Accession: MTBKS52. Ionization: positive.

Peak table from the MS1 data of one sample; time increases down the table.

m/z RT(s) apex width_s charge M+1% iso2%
579.556 971 6.8e1 37 - - -
565.545 971 5.5e1 5 - - -
532.477 971 4.2e1 9 - - -
482.456 971 3.2e1 6 - - -
527.527 971 2.6e1 4 - - -
698.670 971 2.6e1 3 - - -
707.700 971 2.4e1 6 - - -
693.707 971 2.3e1 5 - - -
571.454 971 1.7e1 8 - - -
112.516 971 1.6e1 7 - - -
660.816 971 1.1e1 7 - - -
512.510 971 5.4e1 9 - - -
672.627 971 5.0e1 7 - - -
637.631 971 4.8e1 11 - - -
665.664 971 4.6e1 4 - - -
583.585 971 4.2e1 4 - - -
265.960 971 4.1e1 12 - - -
338.345 971 3.8e1 6 - - -
100.508 971 3.2e1 15 - - -
587.517 971 3.2e1 5 - - -
575.531 972 4.4e1 14 - - -
679.686 972 3.2e1 12 - - -
497.483 972 2.7e1 4 - - -
828.701 972 1.3e1 5 - - -
595.587 972 7.1e1 17 - - -
510.497 972 6.6e1 10 1 40 -
647.620 972 5.3e1 7 - - -
642.583 972 4.8e1 8 - - -
688.664 972 4.7e1 4 - - -
549.513 972 4.0e1 8 - - -
634.872 972 2.1e1 4 - - -
639.524 972 1.4e1 6 - - -
503.436 972 1.3e1 4 - - -
581.577 973 6.7e1 33 - - -
674.655 973 5.6e1 6 - - -
617.564 973 5.6e1 5 - - -
661.617 973 4.8e1 3 - - -
468.450 973 2.2e1 4 - - -
504.453 973 1.9e1 5 - - -
223.983 973 1.3e1 4 - - -
